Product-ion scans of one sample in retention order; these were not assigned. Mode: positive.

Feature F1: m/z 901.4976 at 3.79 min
m/z (Th) = 133.0860; 143.1077; 177.1151; 215.1273; 216.1308; 597.1917; 897.5407; 898.5416; 899.5132; 901.4996
Rel. Int. = 3; 1; 1; 4; 2; 1; 7; 4; 3; 100

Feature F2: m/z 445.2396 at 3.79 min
m/z (Th) = 93.0740; 123.0808; 133.0853; 133.1022; 215.1307; 247.1256; 410.2340; 443.2245; 443.2605; 445.2414
Rel. Int. = 7; 5; 6; 5; 8; 5; 4; 8; 5; 100

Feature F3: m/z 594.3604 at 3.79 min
m/z (Th) = 89.0592; 102.0681; 124.0801; 133.0848; 177.1122; 199.1219; 221.1391; 591.3121; 592.3269; 594.3552
Rel. Int. = 75; 24; 25; 88; 60; 32; 24; 38; 37; 100

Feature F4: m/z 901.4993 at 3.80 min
m/z (Th) = 89.0581; 133.0853; 215.1287; 216.1299; 880.5254; 897.4680; 897.5488; 898.5378; 899.4918; 901.4999
Rel. Int. = 1; 2; 2; 1; 2; 1; 4; 3; 2; 100

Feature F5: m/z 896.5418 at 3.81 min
m/z (Th) = 89.0607; 90.0636; 133.0852; 177.1137; 215.1281; 216.1292; 259.1530; 303.1803; 893.4301; 896.5452
Rel. Int. = 23; 13; 45; 33; 97; 16; 13; 32; 12; 100

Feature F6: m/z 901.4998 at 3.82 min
m/z (Th) = 215.1270; 303.1798; 487.2480; 536.2927; 713.3878; 897.5491; 898.5677; 899.4538; 899.5490; 901.4990
Rel. Int. = 4; 1; 1; 1; 1; 4; 3; 2; 2; 100

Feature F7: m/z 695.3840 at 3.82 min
m/z (Th) = 184.0719; 205.0828; 367.0909; 367.2042; 373.1516; 388.1911; 507.2603; 692.3592; 693.3847; 695.3837
Rel. Int. = 5; 5; 5; 7; 4; 5; 4; 7; 9; 100

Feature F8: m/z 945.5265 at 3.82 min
m/z (Th) = 89.0597; 133.0832; 177.1134; 215.1263; 241.0470; 924.5497; 941.5751; 942.5117; 942.5688; 945.5237
Rel. Int. = 1; 2; 2; 2; 1; 1; 6; 2; 3; 100

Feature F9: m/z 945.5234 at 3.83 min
m/z (Th) = 133.0861; 215.1257; 260.1557; 757.4189; 924.5375; 941.5716; 942.4974; 942.5624; 943.5799; 945.5248
Rel. Int. = 2; 4; 1; 1; 1; 6; 1; 2; 1; 100

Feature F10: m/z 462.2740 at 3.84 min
m/z (Th) = 89.0587; 121.0748; 133.0846; 189.1102; 199.1325; 215.1274; 216.1297; 459.2574; 460.2339; 460.2608
Rel. Int. = 29; 22; 30; 15; 14; 100; 14; 60; 24; 26

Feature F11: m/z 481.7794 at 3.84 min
m/z (Th) = 133.0847; 189.1132; 215.1269; 229.1435; 464.2606; 464.7665; 479.2579; 479.2946; 480.2271; 480.2640
Rel. Int. = 41; 26; 99; 37; 100; 37; 44; 40; 28; 28

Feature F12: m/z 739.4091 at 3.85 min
m/z (Th) = 184.0743; 215.1280; 341.1500; 351.1729; 396.1645; 464.1445; 736.3742; 736.4496; 737.3871; 739.4084
Rel. Int. = 7; 5; 3; 4; 3; 3; 3; 5; 7; 100

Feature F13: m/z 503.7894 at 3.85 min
m/z (Th) = 133.0852; 215.1281; 418.2203; 418.7249; 475.2851; 484.2989; 486.2729; 486.7783; 501.2714; 501.3062
Rel. Int. = 31; 94; 28; 23; 40; 28; 100; 62; 42; 32

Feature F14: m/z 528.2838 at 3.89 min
m/z (Th) = 89.0585; 133.0845; 215.1301; 216.1239; 508.2841; 508.7917; 525.2713; 525.7789; 526.3044; 528.2840
Rel. Int. = 15; 13; 34; 9; 25; 9; 21; 18; 7; 100

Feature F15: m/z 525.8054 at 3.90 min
m/z (Th) = 89.0585; 133.0829; 177.1103; 185.1151; 215.1275; 229.1441; 508.2878; 508.7919; 523.0354; 523.2837
Rel. Int. = 51; 37; 30; 19; 100; 38; 60; 44; 18; 54

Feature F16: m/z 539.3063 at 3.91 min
m/z (Th) = 89.0607; 133.0842; 199.1312; 215.1271; 216.1321; 530.2964; 530.8035; 536.3276; 537.2926; 537.3353
Rel. Int. = 15; 19; 14; 60; 16; 30; 20; 15; 21; 100

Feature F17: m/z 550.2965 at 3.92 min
m/z (Th) = 89.0587; 133.0865; 215.1266; 530.2991; 530.8082; 539.3104; 547.2971; 547.7896; 548.3058; 550.2988
Rel. Int. = 11; 11; 20; 13; 8; 5; 34; 17; 14; 100

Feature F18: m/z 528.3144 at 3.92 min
m/z (Th) = 89.0590; 121.0725; 133.0844; 177.1127; 215.1273; 216.1344; 295.1683; 391.2306; 526.2660; 526.2980
Rel. Int. = 56; 27; 62; 46; 100; 22; 24; 27; 30; 24

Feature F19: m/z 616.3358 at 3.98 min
m/z (Th) = 215.1268; 245.9352; 290.9265; 475.9932; 540.0004; 596.3389; 613.3345; 613.8580; 614.3275; 616.3342
Rel. Int. = 22; 13; 12; 9; 25; 10; 14; 16; 14; 100

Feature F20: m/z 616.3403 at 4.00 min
m/z (Th) = 133.0871; 177.1116; 215.1269; 245.9410; 267.9462; 331.9579; 540.0050; 558.0167; 613.3270; 616.3329
Rel. Int. = 29; 29; 63; 40; 32; 32; 50; 28; 31; 100

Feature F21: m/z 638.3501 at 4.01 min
m/z (Th) = 89.0578; 133.0869; 177.1109; 215.1281; 443.2002; 618.3514; 635.3634; 635.8646; 636.3730; 638.3484
Rel. Int. = 9; 12; 12; 38; 9; 16; 94; 12; 40; 100

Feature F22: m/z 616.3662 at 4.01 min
m/z (Th) = 177.1127; 215.1311; 243.9353; 245.9395; 269.9397; 393.9680; 540.0031; 558.0153; 613.3148; 614.3274
Rel. Int. = 40; 100; 41; 43; 43; 39; 53; 43; 42; 42

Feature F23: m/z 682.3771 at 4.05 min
m/z (Th) = 133.0760; 199.1348; 215.1313; 216.1290; 229.0253; 671.8810; 679.3900; 679.8649; 680.3940; 682.3725
Rel. Int. = 19; 37; 23; 23; 17; 19; 83; 29; 58; 100

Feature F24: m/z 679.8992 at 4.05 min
m/z (Th) = 133.0855; 133.1049; 191.0715; 199.1326; 215.1290; 663.3846; 677.2979; 677.3380; 677.4020; 678.3366
Rel. Int. = 100; 47; 39; 37; 80; 37; 47; 47; 69; 67

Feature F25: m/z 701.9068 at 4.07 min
m/z (Th) = 177.1087; 215.1307; 311.0795; 353.2434; 375.2180; 431.1284; 681.9202; 698.3932; 699.3815; 701.9084
Rel. Int. = 83; 80; 76; 100; 68; 68; 80; 100; 73; 98

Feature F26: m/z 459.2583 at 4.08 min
m/z (Th) = 133.0869; 153.0903; 195.1076; 217.1482; 227.1266; 285.0294; 301.1682; 441.2943; 457.2412; 459.2570
Rel. Int. = 6; 6; 6; 7; 14; 6; 9; 9; 13; 100

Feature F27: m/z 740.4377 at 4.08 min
m/z (Th) = 133.0846; 177.1113; 184.0729; 185.0786; 359.1034; 411.1933; 453.2369; 737.4019; 738.4329; 740.4345
Rel. Int. = 19; 21; 100; 13; 10; 9; 9; 11; 14; 49

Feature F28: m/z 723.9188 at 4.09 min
m/z (Th) = 89.0560; 99.0437; 133.0862; 184.0739; 215.1250; 254.1468; 277.0912; 720.4108; 721.4032; 723.9153
Rel. Int. = 46; 53; 66; 54; 56; 42; 54; 48; 100; 54

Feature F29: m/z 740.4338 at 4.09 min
m/z (Th) = 124.9989; 133.0843; 184.0720; 185.0758; 215.1252; 737.3461; 737.3978; 737.4438; 738.4099; 740.4393
Rel. Int. = 7; 7; 100; 10; 7; 8; 8; 8; 11; 54

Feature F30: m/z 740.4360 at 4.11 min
m/z (Th) = 184.0729; 185.0753; 722.4210; 723.4186; 737.3555; 737.4043; 737.4487; 738.3688; 738.4154; 740.4343
Rel. Int. = 100; 13; 12; 6; 9; 15; 12; 6; 8; 91

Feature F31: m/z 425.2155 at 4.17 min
m/z (Th) = 133.0867; 145.0998; 149.0944; 149.1288; 153.0862; 203.1427; 321.2390; 391.2455; 423.2346; 425.2145
Rel. Int. = 15; 19; 22; 14; 14; 14; 24; 16; 46; 100

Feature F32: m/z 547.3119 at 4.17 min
m/z (Th) = 97.0278; 125.0946; 177.1113; 184.0729; 199.1300; 225.1098; 527.2957; 545.2712; 545.3138; 547.3078
Rel. Int. = 14; 19; 16; 22; 14; 14; 16; 27; 29; 100

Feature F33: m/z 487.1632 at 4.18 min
m/z (Th) = 225.0198; 227.1279; 243.0326; 245.1378; 261.0409; 279.0528; 469.1523; 471.2591; 485.3098; 487.1643
Rel. Int. = 14; 32; 21; 11; 37; 11; 25; 8; 100; 46

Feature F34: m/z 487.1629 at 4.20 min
m/z (Th) = 225.0201; 227.1289; 243.0289; 245.1401; 261.0439; 301.1701; 469.1526; 471.2556; 485.3085; 487.1625
Rel. Int. = 11; 25; 14; 12; 38; 8; 30; 14; 100; 48

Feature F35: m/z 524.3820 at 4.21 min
m/z (Th) = 89.0584; 133.0816; 184.0785; 199.1343; 239.1673; 331.2099; 471.3333; 521.3093; 522.3121; 522.3387
Rel. Int. = 37; 46; 33; 62; 84; 51; 40; 100; 60; 60

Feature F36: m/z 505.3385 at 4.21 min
m/z (Th) = 135.0840; 187.1062; 199.1229; 209.1197; 215.1324; 227.1241; 271.1555; 485.2687; 503.2988; 503.3423
Rel. Int. = 29; 24; 37; 24; 26; 44; 24; 28; 100; 30

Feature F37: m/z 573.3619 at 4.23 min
m/z (Th) = 109.0609; 159.1152; 215.1333; 417.2315; 473.2742; 555.3418; 570.7991; 571.3110; 571.3387; 573.3602
Rel. Int. = 3; 2; 3; 2; 3; 3; 2; 7; 8; 100

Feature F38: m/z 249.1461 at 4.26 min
m/z (Th) = 97.0274; 108.0400; 117.0685; 123.0095; 148.9885; 149.0870; 175.0371; 177.1296; 193.0493; 249.1462
Rel. Int. = 7; 8; 7; 7; 8; 8; 8; 8; 8; 100

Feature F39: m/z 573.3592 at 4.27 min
m/z (Th) = 89.0615; 125.0949; 133.0832; 177.1110; 215.1297; 339.2480; 361.2002; 571.2820; 571.3397; 573.3601
Rel. Int. = 3; 2; 2; 4; 3; 2; 2; 4; 6; 100

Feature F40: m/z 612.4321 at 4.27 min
m/z (Th) = 199.1316; 239.1666; 321.2445; 419.2631; 459.2946; 559.3830; 609.3149; 609.3509; 610.3209; 612.4362
Rel. Int. = 78; 100; 79; 48; 65; 57; 48; 45; 45; 92

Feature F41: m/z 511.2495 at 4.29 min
m/z (Th) = 119.0862; 137.0944; 155.1040; 351.2166; 415.2393; 420.2434; 508.2920; 509.2333; 509.3071; 511.2499
Rel. Int. = 10; 10; 11; 10; 10; 10; 49; 20; 30; 100

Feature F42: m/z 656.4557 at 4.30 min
m/z (Th) = 133.0838; 177.1115; 199.1323; 239.1635; 321.2430; 339.2488; 355.1429; 503.3272; 603.4166; 656.4583
Rel. Int. = 54; 41; 100; 90; 61; 57; 38; 66; 44; 73

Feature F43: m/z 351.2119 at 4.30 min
m/z (Th) = 99.0462; 121.0320; 123.0806; 133.1020; 165.0923; 267.0859; 304.2086; 317.2125; 349.1960; 351.2151
Rel. Int. = 6; 7; 6; 7; 8; 6; 6; 6; 27; 100

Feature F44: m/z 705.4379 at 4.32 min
m/z (Th) = 89.0568; 125.0934; 133.0834; 199.1301; 223.1320; 603.2897; 605.3536; 703.3842; 703.4319; 705.4377
Rel. Int. = 5; 3; 3; 4; 3; 4; 3; 7; 9; 100

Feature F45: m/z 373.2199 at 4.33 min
m/z (Th) = 137.0937; 147.1216; 173.1192; 229.1454; 293.2062; 294.2220; 354.2327; 371.2140; 371.2448; 373.2187
Rel. Int. = 6; 6; 8; 10; 6; 6; 8; 6; 12; 100

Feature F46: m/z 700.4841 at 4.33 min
m/z (Th) = 89.0602; 199.1320; 215.1304; 221.1385; 239.1628; 283.1606; 547.3488; 697.4050; 698.4080; 700.4891
Rel. Int. = 35; 40; 39; 28; 48; 36; 52; 35; 34; 100

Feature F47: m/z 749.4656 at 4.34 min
m/z (Th) = 124.0796; 133.0825; 184.0710; 292.1962; 703.3865; 746.4653; 747.3863; 747.4493; 747.9225; 749.4673
Rel. Int. = 5; 4; 4; 3; 4; 4; 6; 5; 4; 100

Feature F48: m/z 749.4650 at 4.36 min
m/z (Th) = 133.0857; 240.1648; 393.1842; 702.4361; 741.4055; 746.4178; 746.8836; 747.4244; 747.9050; 749.4669
Rel. Int. = 5; 4; 4; 4; 4; 5; 7; 12; 4; 100

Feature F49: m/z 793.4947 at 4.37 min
m/z (Th) = 133.0873; 159.1261; 184.0708; 346.1033; 391.2236; 419.2190; 467.1998; 789.4005; 791.4250; 793.4958
Rel. Int. = 15; 6; 11; 5; 5; 5; 8; 6; 14; 100

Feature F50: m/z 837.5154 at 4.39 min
m/z (Th) = 215.1279; 363.1670; 421.2953; 422.2906; 475.2548; 833.4507; 834.4611; 835.4142; 835.4787; 837.5190
Rel. Int. = 5; 5; 7; 6; 6; 5; 7; 7; 9; 100

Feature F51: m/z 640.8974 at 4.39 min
m/z (Th) = 89.0608; 133.0857; 187.1077; 199.1330; 239.1636; 277.2148; 379.1772; 614.3710; 620.3818; 638.3813
Rel. Int. = 74; 59; 70; 100; 62; 62; 64; 73; 69; 88

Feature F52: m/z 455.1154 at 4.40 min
m/z (Th) = 130.0160; 156.0106; 157.1246; 282.1018; 285.0204; 287.0185; 300.1124; 326.1102; 453.2445; 455.1173
Rel. Int. = 21; 27; 11; 27; 100; 20; 11; 25; 14; 51

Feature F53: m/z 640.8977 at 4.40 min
m/z (Th) = 155.1015; 163.1075; 199.1340; 215.1251; 239.1628; 269.1372; 321.2466; 637.3322; 638.4081; 639.3676
Rel. Int. = 55; 58; 99; 53; 65; 49; 58; 74; 65; 100

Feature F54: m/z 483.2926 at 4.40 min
m/z (Th) = 123.0780; 125.0595; 163.1156; 227.1306; 245.1377; 465.2899; 469.2477; 481.1935; 481.2732; 483.2919
Rel. Int. = 14; 15; 13; 18; 22; 15; 25; 13; 20; 100

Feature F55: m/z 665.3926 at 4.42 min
m/z (Th) = 133.0900; 177.1105; 199.1270; 215.1265; 662.3791; 662.8836; 663.2770; 663.3847; 663.8716; 665.3888
Rel. Int. = 15; 13; 17; 13; 35; 26; 13; 42; 13; 100

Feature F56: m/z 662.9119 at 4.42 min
m/z (Th) = 223.1431; 239.1648; 259.1459; 424.6675; 499.8088; 575.3351; 586.8385; 659.3792; 661.3569; 661.4050
Rel. Int. = 37; 32; 26; 26; 28; 44; 44; 57; 100; 56

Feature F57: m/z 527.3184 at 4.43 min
m/z (Th) = 133.1024; 161.0922; 177.1144; 189.1130; 331.2264; 371.2053; 510.3471; 525.2728; 525.3038; 527.3196
Rel. Int. = 6; 5; 7; 6; 5; 7; 5; 9; 7; 100

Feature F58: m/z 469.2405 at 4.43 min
m/z (Th) = 125.0971; 133.1012; 167.1083; 169.1230; 175.1488; 261.0409; 319.1482; 466.2659; 467.2532; 469.2379
Rel. Int. = 12; 9; 8; 11; 8; 10; 9; 8; 13; 100

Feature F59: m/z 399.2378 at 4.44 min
m/z (Th) = 211.1299; 227.1284; 356.9967; 366.9954; 377.0041; 379.2446; 382.2951; 397.2293; 397.2633; 399.2412
Rel. Int. = 38; 50; 41; 22; 33; 24; 14; 16; 15; 100

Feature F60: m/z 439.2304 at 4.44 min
m/z (Th) = 211.0926; 246.1504; 264.1686; 288.2132; 293.1669; 425.2535; 436.2792; 437.2090; 437.2630; 439.2311
Rel. Int. = 8; 10; 6; 6; 6; 8; 17; 6; 9; 100

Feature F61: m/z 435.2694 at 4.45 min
m/z (Th) = 125.0605; 133.0993; 227.1277; 229.1418; 335.1838; 399.2363; 417.2633; 433.2235; 433.2545; 435.2722
Rel. Int. = 2; 2; 4; 3; 2; 2; 2; 10; 18; 100

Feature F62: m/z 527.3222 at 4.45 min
m/z (Th) = 141.0914; 143.1087; 153.0948; 347.2164; 350.0786; 489.3571; 509.2899; 525.2694; 525.3077; 527.3181
Rel. Int. = 6; 6; 6; 6; 6; 7; 6; 11; 15; 100

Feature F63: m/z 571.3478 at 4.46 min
m/z (Th) = 215.1282; 221.1507; 471.2536; 533.3445; 537.3351; 553.3438; 568.2858; 569.3188; 569.8098; 571.3436
Rel. Int. = 9; 6; 6; 6; 8; 6; 11; 13; 6; 100

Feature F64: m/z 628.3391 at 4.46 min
m/z (Th) = 89.0588; 133.0863; 189.1111; 201.1135; 215.1271; 625.2408; 625.2882; 625.3163; 625.8494; 628.3364
Rel. Int. = 26; 36; 25; 39; 43; 20; 40; 42; 28; 100

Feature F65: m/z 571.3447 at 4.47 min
m/z (Th) = 107.0864; 133.1005; 177.0529; 187.1358; 233.1165; 408.2584; 437.2054; 569.2520; 569.3311; 571.3456
Rel. Int. = 7; 5; 6; 8; 7; 5; 5; 15; 23; 100

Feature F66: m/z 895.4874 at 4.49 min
m/z (Th) = 184.0699; 197.1128; 215.1281; 421.2233; 423.2466; 439.2326; 891.5329; 893.4661; 893.5458; 895.4890
Rel. Int. = 5; 4; 4; 4; 4; 5; 4; 7; 5; 100

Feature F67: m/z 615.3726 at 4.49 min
m/z (Th) = 125.0961; 171.1000; 215.1271; 225.1128; 227.1240; 253.1447; 255.1178; 612.3220; 613.3375; 615.3691
Rel. Int. = 14; 9; 11; 12; 9; 11; 11; 17; 51; 100

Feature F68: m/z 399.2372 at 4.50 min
m/z (Th) = 125.0966; 171.1021; 209.1164; 211.1331; 227.1275; 366.9972; 379.2546; 396.6887; 397.1992; 399.2397
Rel. Int. = 28; 24; 15; 17; 48; 18; 23; 17; 15; 100

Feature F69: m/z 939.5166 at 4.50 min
m/z (Th) = 215.1249; 280.1559; 299.0581; 802.4027; 935.4086; 935.5549; 936.5598; 937.4972; 937.5819; 939.5147
Rel. Int. = 7; 4; 4; 3; 5; 9; 4; 6; 7; 100

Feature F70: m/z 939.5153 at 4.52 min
m/z (Th) = 291.1268; 455.1927; 523.2794; 567.3186; 935.5055; 935.5632; 936.5676; 937.4874; 937.5580; 939.5132
Rel. Int. = 5; 5; 6; 5; 8; 10; 9; 5; 7; 100

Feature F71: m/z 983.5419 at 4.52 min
m/z (Th) = 215.1262; 216.1287; 251.1358; 285.1101; 371.1248; 512.3327; 979.5524; 979.5990; 981.5842; 983.5445
Rel. Int. = 3; 4; 4; 3; 3; 3; 6; 8; 6; 100

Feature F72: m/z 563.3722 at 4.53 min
m/z (Th) = 177.1271; 213.1022; 371.1517; 401.2217; 447.2713; 503.2984; 525.2653; 560.3161; 561.3383; 563.3671
Rel. Int. = 6; 6; 8; 6; 9; 6; 7; 7; 57; 100

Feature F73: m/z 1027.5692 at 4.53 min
m/z (Th) = 215.1264; 529.3505; 530.3425; 740.7306; 1023.5624; 1023.6207; 1024.6140; 1025.5591; 1025.5958; 1027.5656
Rel. Int. = 8; 5; 3; 3; 5; 7; 3; 5; 6; 100

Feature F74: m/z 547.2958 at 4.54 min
m/z (Th) = 125.0974; 189.1077; 215.1282; 303.1802; 544.2741; 544.3610; 544.7958; 545.2942; 545.3430; 547.2914
Rel. Int. = 9; 11; 26; 12; 13; 10; 13; 20; 26; 100

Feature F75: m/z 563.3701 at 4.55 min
m/z (Th) = 145.0204; 189.1109; 213.1079; 377.2387; 447.2674; 465.2662; 543.2788; 560.3254; 561.3410; 563.3678
Rel. Int. = 7; 9; 11; 7; 9; 7; 7; 8; 51; 100

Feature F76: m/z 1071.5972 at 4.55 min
m/z (Th) = 215.1307; 259.1461; 303.1733; 347.2060; 565.2911; 656.2546; 856.3975; 1067.6394; 1069.6134; 1071.5945
Rel. Int. = 6; 4; 3; 7; 4; 2; 3; 12; 3; 100

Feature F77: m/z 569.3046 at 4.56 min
m/z (Th) = 97.0995; 125.0950; 133.0850; 215.1272; 549.3143; 566.2961; 566.3685; 566.7905; 567.3045; 569.3052
Rel. Int. = 14; 19; 13; 64; 14; 47; 24; 23; 43; 100

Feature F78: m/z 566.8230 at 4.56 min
m/z (Th) = 125.0962; 133.0860; 171.1008; 189.1159; 215.1264; 563.3586; 564.2963; 564.3662; 565.3192; 566.8164
Rel. Int. = 21; 18; 18; 23; 100; 60; 16; 60; 53; 15

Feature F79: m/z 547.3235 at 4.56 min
m/z (Th) = 97.1001; 121.0730; 125.0939; 133.0861; 184.0726; 189.1141; 215.1273; 259.1494; 544.2882; 545.3037
Rel. Int. = 14; 27; 18; 14; 13; 16; 100; 13; 30; 31

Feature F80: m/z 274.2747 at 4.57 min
m/z (Th) = 106.0850; 137.0934; 176.1006; 183.1089; 194.9769; 205.0563; 219.1299; 256.2660; 259.1366; 274.2756
Rel. Int. = 11; 5; 6; 5; 5; 7; 5; 9; 5; 100

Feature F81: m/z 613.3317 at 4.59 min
m/z (Th) = 89.0587; 133.0848; 189.1105; 215.1280; 508.7880; 593.3329; 610.3225; 610.8257; 611.3454; 613.3280
Rel. Int. = 8; 9; 10; 50; 7; 9; 23; 13; 26; 100

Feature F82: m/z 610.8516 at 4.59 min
m/z (Th) = 133.0874; 177.1131; 184.0735; 215.1275; 216.1304; 259.1612; 607.3238; 609.2785; 609.3262; 610.8547
Rel. Int. = 14; 13; 9; 100; 11; 10; 14; 12; 21; 12

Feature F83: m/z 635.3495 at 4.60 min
m/z (Th) = 125.0921; 171.1042; 177.1121; 189.1121; 215.1267; 259.1514; 632.3354; 632.8408; 633.3623; 635.3424
Rel. Int. = 8; 7; 7; 8; 48; 7; 27; 18; 32; 100

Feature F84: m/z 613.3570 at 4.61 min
m/z (Th) = 121.0761; 125.0979; 133.0877; 177.0910; 215.1288; 299.1479; 415.2295; 610.3197; 610.8591; 611.3445
Rel. Int. = 32; 18; 17; 16; 100; 16; 16; 20; 28; 36

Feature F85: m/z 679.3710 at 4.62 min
m/z (Th) = 133.0883; 184.0738; 215.1274; 659.3587; 676.3668; 676.8911; 677.3121; 677.3591; 677.4255; 679.3713
Rel. Int. = 10; 8; 58; 10; 17; 49; 9; 18; 16; 100

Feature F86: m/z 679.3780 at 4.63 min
m/z (Th) = 89.0569; 121.0748; 171.1037; 197.1170; 215.1277; 676.3586; 676.8830; 677.3887; 677.4146; 679.3705
Rel. Int. = 19; 12; 13; 14; 100; 26; 33; 29; 31; 84

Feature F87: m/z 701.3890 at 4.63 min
m/z (Th) = 89.0614; 171.1392; 184.0686; 215.1278; 259.1573; 463.2671; 698.3906; 698.9133; 699.4046; 701.3849
Rel. Int. = 12; 8; 12; 61; 11; 8; 11; 22; 31; 100

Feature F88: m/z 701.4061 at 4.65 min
m/z (Th) = 171.1359; 189.0434; 215.1259; 469.1606; 645.3597; 652.8702; 698.3806; 698.4370; 698.8916; 699.3903
Rel. Int. = 38; 19; 100; 19; 17; 17; 43; 20; 43; 78

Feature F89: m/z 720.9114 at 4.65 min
m/z (Th) = 171.1384; 177.1151; 184.0742; 189.1100; 215.1250; 216.1315; 303.1813; 717.3997; 719.3291; 720.9167
Rel. Int. = 35; 39; 62; 32; 100; 33; 32; 37; 33; 83

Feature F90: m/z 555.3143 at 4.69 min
m/z (Th) = 171.0995; 209.1511; 227.1258; 227.1657; 535.3337; 539.3510; 552.2807; 553.2742; 553.3352; 555.3166
Rel. Int. = 9; 14; 10; 10; 9; 11; 17; 14; 29; 100

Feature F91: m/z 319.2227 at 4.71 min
m/z (Th) = 89.0584; 147.1142; 199.1107; 212.2386; 233.1032; 285.0710; 295.1035; 301.1739; 317.1718; 319.2255
Rel. Int. = 11; 14; 15; 12; 11; 11; 14; 15; 16; 100

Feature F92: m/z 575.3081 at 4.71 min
m/z (Th) = 213.1145; 227.1281; 229.1410; 383.2120; 387.2043; 401.2182; 539.2747; 557.2951; 573.3304; 575.3159
Rel. Int. = 63; 100; 36; 45; 34; 69; 59; 72; 66; 79

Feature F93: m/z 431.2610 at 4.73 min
m/z (Th) = 125.0937; 191.1044; 198.0819; 207.1190; 247.1678; 251.1669; 367.2098; 429.2234; 429.2574; 431.2625
Rel. Int. = 2; 2; 2; 2; 2; 2; 2; 2; 2; 100

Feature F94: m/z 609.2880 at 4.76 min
m/z (Th) = 125.0985; 133.0826; 143.1044; 199.1335; 606.2875; 606.3214; 606.4036; 607.3030; 607.3405; 609.2889
Rel. Int. = 28; 17; 19; 22; 17; 18; 22; 33; 68; 100

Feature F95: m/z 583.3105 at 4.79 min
m/z (Th) = 89.0599; 395.2065; 409.1885; 409.2133; 423.1953; 558.0141; 580.2864; 580.8028; 581.3271; 583.3101
Rel. Int. = 4; 5; 3; 4; 4; 3; 5; 3; 9; 100

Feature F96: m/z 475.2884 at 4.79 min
m/z (Th) = 153.0922; 171.1404; 199.1404; 215.1274; 393.2401; 411.1427; 472.2737; 473.2621; 473.2948; 475.2845
Rel. Int. = 16; 9; 10; 10; 10; 10; 9; 20; 21; 100

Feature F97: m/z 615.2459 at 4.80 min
m/z (Th) = 121.1018; 245.1382; 261.0423; 317.0654; 373.2252; 539.2870; 599.3510; 612.3431; 613.3514; 615.2453
Rel. Int. = 19; 27; 73; 27; 41; 19; 19; 36; 61; 100

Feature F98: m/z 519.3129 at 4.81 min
m/z (Th) = 121.0988; 171.1360; 215.1287; 263.1320; 267.1609; 403.2403; 461.2846; 516.2988; 517.3117; 519.3176
Rel. Int. = 4; 7; 5; 4; 4; 4; 4; 9; 48; 100

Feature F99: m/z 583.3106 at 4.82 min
m/z (Th) = 143.1016; 171.1364; 199.1324; 215.1306; 267.1543; 409.2199; 580.3269; 580.8182; 581.3185; 583.3132
Rel. Int. = 8; 14; 11; 8; 6; 6; 12; 5; 21; 100

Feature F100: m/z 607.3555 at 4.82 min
m/z (Th) = 171.1400; 199.1293; 215.1263; 369.2215; 604.3177; 604.3620; 605.3383; 605.3898; 605.8373; 607.3642
Rel. Int. = 7; 8; 7; 7; 12; 7; 51; 28; 13; 100

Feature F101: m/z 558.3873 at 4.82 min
m/z (Th) = 83.0839; 125.0962; 171.1363; 189.1126; 213.1112; 245.1371; 355.2148; 541.3538; 543.3169; 558.3927
Rel. Int. = 44; 55; 100; 46; 56; 48; 60; 58; 84; 58

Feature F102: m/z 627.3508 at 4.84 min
m/z (Th) = 199.1282; 215.1339; 309.1574; 624.0305; 624.3195; 624.3701; 624.8611; 625.0345; 625.3120; 627.3479
Rel. Int. = 26; 14; 15; 100; 36; 16; 30; 17; 67; 82

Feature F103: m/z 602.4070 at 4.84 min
m/z (Th) = 81.0702; 133.0846; 171.1368; 199.1314; 215.1282; 227.1249; 429.2538; 585.3295; 599.3085; 600.3787
Rel. Int. = 37; 35; 100; 75; 67; 51; 34; 41; 44; 41

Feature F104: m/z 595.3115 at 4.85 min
m/z (Th) = 89.0588; 99.0445; 199.1313; 215.1237; 409.2225; 591.8542; 592.3288; 592.4024; 593.3266; 595.3105
Rel. Int. = 11; 8; 29; 16; 11; 12; 16; 10; 54; 100

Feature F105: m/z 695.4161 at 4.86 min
m/z (Th) = 133.0866; 184.0743; 199.1350; 215.1279; 509.2270; 692.3748; 692.4219; 693.3821; 693.8805; 695.4188
Rel. Int. = 16; 17; 12; 23; 9; 13; 16; 79; 39; 100

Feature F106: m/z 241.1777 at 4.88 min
m/z (Th) = 110.0759; 112.0794; 134.0685; 185.9914; 193.1970; 212.0950; 221.0127; 227.0680; 233.0993; 241.1788
Rel. Int. = 8; 10; 7; 12; 8; 10; 9; 7; 8; 100

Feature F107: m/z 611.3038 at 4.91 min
m/z (Th) = 89.0586; 215.1295; 227.1303; 323.2606; 423.1959; 437.2160; 608.3353; 609.3266; 609.3597; 611.3041
Rel. Int. = 4; 5; 4; 4; 6; 6; 5; 7; 8; 100

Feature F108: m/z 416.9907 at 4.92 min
m/z (Th) = 158.9761; 159.9795; 160.9733; 232.0921; 355.1887; 414.9940; 415.2151; 415.2428; 415.3058; 416.9919
Rel. Int. = 79; 9; 68; 8; 10; 43; 12; 27; 30; 100

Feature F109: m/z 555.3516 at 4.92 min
m/z (Th) = 125.0968; 163.1090; 199.1364; 245.1352; 275.1978; 305.1687; 399.2368; 427.2270; 552.3836; 553.3087
Rel. Int. = 21; 21; 21; 21; 29; 23; 23; 20; 27; 100

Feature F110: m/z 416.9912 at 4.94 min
m/z (Th) = 122.9964; 158.9777; 160.9715; 229.1375; 343.1613; 401.2326; 414.9911; 415.2448; 415.2981; 416.9904
Rel. Int. = 13; 73; 37; 15; 13; 20; 45; 33; 28; 100

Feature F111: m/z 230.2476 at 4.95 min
m/z (Th) = 95.0449; 105.0734; 188.0861; 189.1030; 210.1073; 213.0418; 213.2491; 216.1472; 219.1350; 230.2486
Rel. Int. = 10; 10; 11; 9; 13; 10; 10; 10; 21; 100

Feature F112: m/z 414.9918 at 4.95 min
m/z (Th) = 158.9761; 160.9716; 185.0838; 225.1148; 265.1604; 318.1903; 404.7502; 412.2431; 413.2828; 414.9963
Rel. Int. = 100; 42; 12; 11; 9; 8; 9; 10; 21; 79

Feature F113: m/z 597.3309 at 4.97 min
m/z (Th) = 125.0961; 215.1280; 227.1275; 351.2217; 397.2257; 409.2196; 437.2018; 594.3224; 595.3427; 597.3282
Rel. Int. = 5; 2; 4; 3; 3; 5; 4; 2; 32; 100

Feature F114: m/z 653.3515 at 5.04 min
m/z (Th) = 199.1304; 215.1285; 227.1254; 291.2070; 293.2037; 368.1742; 650.3591; 651.3323; 651.3702; 653.3485
Rel. Int. = 13; 11; 13; 10; 11; 11; 30; 29; 35; 100

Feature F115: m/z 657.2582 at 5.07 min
m/z (Th) = 225.0195; 227.1272; 228.1312; 243.0310; 261.0413; 469.1480; 470.1483; 654.3834; 655.2583; 657.2594
Rel. Int. = 24; 58; 13; 28; 77; 38; 12; 11; 15; 100

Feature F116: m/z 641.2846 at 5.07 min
m/z (Th) = 227.0578; 227.1263; 245.0693; 301.1015; 453.1817; 471.1858; 638.3687; 638.8454; 639.3410; 641.2847
Rel. Int. = 19; 38; 57; 12; 65; 16; 13; 14; 17; 100

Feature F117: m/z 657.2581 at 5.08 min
m/z (Th) = 225.0204; 227.1272; 243.0288; 261.0406; 279.0559; 299.0588; 469.1528; 470.1623; 655.4259; 657.2603
Rel. Int. = 32; 74; 28; 100; 19; 15; 61; 28; 19; 98

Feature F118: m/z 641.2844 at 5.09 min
m/z (Th) = 89.0590; 215.1296; 227.1269; 245.0722; 335.2203; 415.1712; 453.1783; 625.3502; 639.3329; 641.2848
Rel. Int. = 19; 19; 72; 49; 22; 19; 55; 23; 51; 100
